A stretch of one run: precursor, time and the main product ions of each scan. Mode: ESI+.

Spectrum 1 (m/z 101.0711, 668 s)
101.071 ... 999 | 98.008 ... 83

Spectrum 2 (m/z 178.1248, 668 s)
178.126 ... 999 | 137.922 ... 132 | 135.926 ... 72 | 91.053 ... 57 | 153.939 ... 47 | 118.964 ... 27

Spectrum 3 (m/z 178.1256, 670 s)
178.125 ... 999 | 119.048 ... 156 | 110.087 ... 104 | 121.089 ... 96

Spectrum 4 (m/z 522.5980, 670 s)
522.602 ... 999 | 235.023 ... 44 | 343.714 ... 44 | 393.184 ... 44 | 353.257 ... 42 | 503.343 ... 41 | 506.200 ... 39 | 250.908 ... 38 | 286.750 ... 38 | 162.987 ... 36 | 340.289 ... 36 | 104.105 ... 35 | 270.287 ... 35 | 368.251 ... 35

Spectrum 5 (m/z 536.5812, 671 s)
536.581 ... 999 | 284.296 ... 61 | 208.066 ... 33 | 533.413 ... 33 | 348.102 ... 32 | 474.312 ... 32 | 282.257 ... 30 | 270.309 ... 29 | 299.063 ... 28 | 533.443 ... 27 | 341.288 ... 26 | 133.088 ... 24 | 155.072 ... 24 | 406.363 ... 24

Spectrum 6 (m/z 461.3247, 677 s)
461.329 ... 999 | 400.258 ... 155 | 337.273 ... 147 | 310.309 ... 128 | 423.272 ... 124 | 243.031 ... 109 | 445.366 ... 106 | 175.124 ... 98 | 198.887 ... 98 | 243.075 ... 98 | 352.316 ... 98 | 143.000 ... 94 | 378.214 ... 94 | 443.459 ... 94

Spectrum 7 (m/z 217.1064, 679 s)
217.108 ... 999 | 158.084 ... 171 | 162.054 ... 161 | 176.106 ... 141 | 199.107 ... 130 | 157.027 ... 120 | 80.945 ... 105 | 175.127 ... 95 | 109.095 ... 80

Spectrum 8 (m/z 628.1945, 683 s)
371.103 ... 999 | 355.073 ... 635 | 223.065 ... 632 | 299.063 ... 604 | 372.106 ... 344 | 225.048 ... 336 | 285.014 ... 280 | 356.073 ... 253 | 297.084 ... 220 | 445.121 ... 203 | 446.121 ... 162 | 359.028 ... 156 | 373.090 ... 130 | 226.048 ... 120

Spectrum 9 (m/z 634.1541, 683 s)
634.154 ... 999 | 372.106 ... 222 | 374.097 ... 198 | 300.071 ... 139 | 356.077 ... 125 | 226.046 ... 112 | 225.065 ... 109 | 358.064 ... 98 | 375.106 ... 89 | 631.623 ... 85 | 223.063 ... 84 | 357.071 ... 76 | 288.016 ... 71 | 631.429 ... 70

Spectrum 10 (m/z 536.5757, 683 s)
536.578 ... 999 | 284.295 ... 127 | 282.280 ... 68 | 516.344 ... 40 | 300.298 ... 38 | 534.381 ... 38 | 423.413 ... 36 | 142.062 ... 27 | 534.582 ... 24 | 498.960 ... 21 | 326.333 ... 21 | 171.016 ... 19 | 285.300 ... 19 | 533.538 ... 19

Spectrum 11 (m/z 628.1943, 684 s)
371.102 ... 999 | 355.072 ... 604 | 223.066 ... 379 | 445.123 ... 283 | 285.011 ... 282 | 299.063 ... 261 | 225.046 ... 245 | 356.072 ... 208 | 359.027 ... 192 | 373.103 ... 181 | 372.105 ... 149 | 297.086 ... 138 | 281.053 ... 120 | 357.069 ... 99

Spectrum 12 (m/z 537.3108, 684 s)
537.312 ... 999 | 284.300 ... 107 | 535.400 ... 50 | 186.078 ... 44 | 429.073 ... 44 | 472.301 ... 42 | 140.069 ... 36 | 283.284 ... 36 | 117.056 ... 35 | 227.988 ... 35 | 282.281 ... 35 | 535.481 ... 34 | 518.605 ... 33 | 207.986 ... 30

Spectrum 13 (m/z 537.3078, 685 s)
537.309 ... 999 | 284.299 ... 246 | 285.299 ... 124 | 452.181 ... 63 | 535.392 ... 59 | 90.976 ... 58 | 115.087 ... 54 | 282.283 ... 51 | 534.306 ... 51 | 535.606 ... 51 | 469.205 ... 48 | 535.511 ... 42 | 233.080 ... 41 | 535.346 ... 41

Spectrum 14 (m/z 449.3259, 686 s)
449.325 ... 999 | 155.013 ... 137 | 187.046 ... 112 | 447.286 ... 94 | 325.320 ... 82 | 447.417 ... 78 | 249.025 ... 75 | 166.059 ... 66 | 228.134 ... 64 | 228.996 ... 59 | 201.861 ... 48 | 447.380 ... 48 | 169.063 ... 46 | 195.042 ... 46

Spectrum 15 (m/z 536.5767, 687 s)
536.576 ... 999 | 284.298 ... 77 | 534.573 ... 32 | 282.280 ... 27 | 361.796 ... 20 | 323.172 ... 19 | 384.956 ... 19 | 184.076 ... 19 | 220.226 ... 18 | 334.968 ... 18 | 340.361 ... 18 | 534.380 ... 17 | 271.043 ... 16 | 410.294 ... 16

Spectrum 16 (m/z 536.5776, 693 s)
536.577 ... 999 | 284.294 ... 90 | 185.082 ... 34 | 492.543 ... 32 | 273.962 ... 28 | 533.397 ... 28 | 139.111 ... 23 | 205.038 ... 23 | 266.203 ... 23 | 491.138 ... 22 | 223.964 ... 21 | 242.159 ... 20 | 282.279 ... 20 | 516.902 ... 20

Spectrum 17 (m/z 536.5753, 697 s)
536.578 ... 999 | 495.297 ... 58 | 284.298 ... 55 | 112.082 ... 19 | 282.287 ... 19 | 283.290 ... 19 | 496.298 ... 19 | 195.005 ... 17 | 201.047 ... 17 | 326.867 ... 17 | 463.138 ... 17 | 85.100 ... 16 | 274.070 ... 16 | 285.345 ... 16

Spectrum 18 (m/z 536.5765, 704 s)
536.579 ... 999 | 495.298 ... 272 | 284.303 ... 84 | 496.297 ... 40 | 282.285 ... 35 | 473.322 ... 27 | 285.329 ... 24 | 534.563 ... 23 | 285.299 ... 22 | 495.226 ... 22 | 507.095 ... 16 | 226.891 ... 15 | 233.847 ... 15 | 480.475 ... 15

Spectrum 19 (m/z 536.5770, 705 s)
536.577 ... 999 | 495.304 ... 348 | 496.300 ... 86 | 284.300 ... 41 | 497.326 ... 28 | 176.957 ... 23 | 361.193 ... 21 | 457.780 ... 19 | 301.067 ... 18 | 522.295 ... 17 | 312.372 ... 17 | 282.278 ... 16 | 534.243 ... 16 | 534.539 ... 15

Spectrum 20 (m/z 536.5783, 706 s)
536.580 ... 999 | 495.306 ... 195 | 496.304 ... 78 | 284.295 ... 72 | 285.300 ... 36 | 332.824 ... 25 | 489.815 ... 24 | 496.266 ... 23 | 256.268 ... 22 | 534.690 ... 20 | 249.232 ... 18 | 96.041 ... 18 | 188.967 ... 17 | 284.330 ... 17

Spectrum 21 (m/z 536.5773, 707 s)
536.578 ... 999 | 495.305 ... 137 | 284.299 ... 133 | 534.380 ... 30 | 305.133 ... 25 | 496.293 ... 22 | 534.575 ... 22 | 534.560 ... 16 | 300.315 ... 15 | 133.942 ... 14 | 240.245 ... 14 | 531.092 ... 14 | 169.981 ... 13 | 171.072 ... 13

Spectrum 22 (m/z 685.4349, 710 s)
685.436 ... 999 | 184.077 ... 189 | 643.292 ... 90 | 644.297 ... 57 | 683.570 ... 32 | 234.979 ... 30 | 645.288 ... 29 | 117.090 ... 28 | 157.118 ... 28 | 177.092 ... 28 | 307.955 ... 28 | 468.208 ... 28 | 265.252 ... 27 | 621.532 ... 26

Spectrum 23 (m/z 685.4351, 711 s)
685.436 ... 999 | 184.076 ... 546 | 643.300 ... 103 | 185.081 ... 63 | 665.453 ... 49 | 86.097 ... 46 | 495.279 ... 38 | 645.301 ... 37 | 264.277 ... 32 | 682.619 ... 31 | 586.517 ... 30 | 536.872 ... 28 | 565.332 ... 27 | 337.242 ... 26

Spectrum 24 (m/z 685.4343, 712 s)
685.435 ... 999 | 184.075 ... 514 | 643.305 ... 60 | 185.083 ... 41 | 682.625 ... 36 | 632.956 ... 35 | 425.341 ... 33 | 175.131 ... 32 | 643.276 ... 32 | 149.135 ... 31 | 166.124 ... 30 | 560.405 ... 30 | 497.271 ... 29 | 163.111 ... 25

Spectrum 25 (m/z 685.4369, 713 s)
685.435 ... 999 | 184.074 ... 443 | 644.296 ... 46 | 117.093 ... 44 | 125.000 ... 40 | 508.300 ... 35 | 185.077 ... 35 | 666.666 ... 35 | 273.189 ... 29 | 608.709 ... 26 | 643.322 ... 24 | 86.087 ... 23 | 643.286 ... 23 | 665.456 ... 23

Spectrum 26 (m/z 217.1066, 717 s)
217.106 ... 999 | 133.094 ... 192 | 160.053 ... 132 | 176.950 ... 119 | 130.070 ... 91 | 148.933 ... 55

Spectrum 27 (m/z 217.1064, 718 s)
217.105 ... 999 | 133.930 ... 209 | 188.153 ... 162 | 112.912 ... 157 | 169.952 ... 147 | 151.942 ... 100 | 190.110 ... 100 | 82.949 ... 81

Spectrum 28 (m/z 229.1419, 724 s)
229.144 ... 999 | 176.797 ... 185 | 189.099 ... 155 | 168.085 ... 126 | 111.091 ... 113 | 186.987 ... 113 | 161.015 ... 109 | 119.852 ... 101 | 187.983 ... 92 | 155.978 ... 84 | 124.119 ... 80 | 172.090 ... 80 | 202.898 ... 71 | 184.023 ... 63

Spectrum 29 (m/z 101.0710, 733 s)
101.071 ... 999 | 89.002 ... 63

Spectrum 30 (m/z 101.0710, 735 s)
101.071 ... 999 | 98.009 ... 110

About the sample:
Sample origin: Mus musculus
MS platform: maXis
Antibiotics: none
Genotype: Cd8a knockout
Method: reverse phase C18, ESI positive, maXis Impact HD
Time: 11 months
Treatment: normal chow diet
Health: CD8KO
Strain: C57Bl/6
Material: feces
Extract: ethanol-water (9:1)
Project: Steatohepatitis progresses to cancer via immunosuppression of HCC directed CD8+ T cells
